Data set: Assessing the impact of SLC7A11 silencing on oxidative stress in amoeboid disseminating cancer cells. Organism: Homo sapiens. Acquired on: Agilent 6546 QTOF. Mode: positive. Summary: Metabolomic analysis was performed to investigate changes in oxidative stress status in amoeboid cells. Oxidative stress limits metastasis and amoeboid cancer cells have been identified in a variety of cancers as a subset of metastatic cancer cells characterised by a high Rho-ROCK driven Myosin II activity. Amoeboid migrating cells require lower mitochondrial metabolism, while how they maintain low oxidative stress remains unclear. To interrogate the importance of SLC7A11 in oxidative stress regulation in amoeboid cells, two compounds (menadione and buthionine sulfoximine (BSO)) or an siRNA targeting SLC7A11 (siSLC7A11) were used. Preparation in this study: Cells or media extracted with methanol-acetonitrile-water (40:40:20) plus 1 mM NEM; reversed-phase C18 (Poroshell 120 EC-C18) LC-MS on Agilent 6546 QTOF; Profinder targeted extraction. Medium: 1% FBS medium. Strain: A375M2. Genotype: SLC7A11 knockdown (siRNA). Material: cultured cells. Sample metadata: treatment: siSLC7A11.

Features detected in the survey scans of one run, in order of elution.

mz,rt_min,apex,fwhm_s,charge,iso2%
752.511,19.78,6.5e3,7,-,-
701.309,19.78,6.0e3,5,-,-
879.546,19.78,5.0e3,10,-,-
479.259,19.80,2.2e4,6,1,-
437.191,19.80,1.4e4,5,-,-
458.283,19.80,7.1e3,5,-,-
502.288,19.80,5.9e3,9,-,-
530.420,19.80,5.7e3,4,-,-
399.235,19.82,1.5e4,5,-,-
416.262,19.82,1.3e4,6,1,-
704.512,19.82,8.4e3,6,1,-
713.440,19.83,2.2e4,6,1,-
1019.604,19.83,2.0e4,5,1,31
526.273,19.83,1.5e4,5,-,-
467.225,19.83,1.2e4,5,-,-
565.294,19.83,8.7e3,6,-,-
262.142,19.83,6.6e3,5,-,-
621.139,19.83,6.3e3,5,-,-
708.483,19.83,6.0e3,6,-,-
399.305,19.83,5.8e3,49,-,-
383.329,19.83,5.1e3,6,-,-
784.585,19.83,4.7e3,25,-,-
512.283,19.85,1.3e4,6,1,-
225.110,19.85,1.1e4,5,-,-
641.557,19.85,8.9e3,4,1,-
281.220,19.85,4.5e3,6,-,-
465.256,19.87,9.9e3,5,-,-
553.307,19.87,5.5e3,5,-,-
519.411,19.88,1.4e4,4,-,-
293.173,19.88,1.3e4,6,-,-
664.459,19.88,1.1e4,6,-,-
480.402,19.88,8.3e3,5,-,-
660.485,19.88,7.8e3,7,-,-
661.488,19.88,6.2e3,6,-,-
437.204,19.93,2.3e4,6,-,-
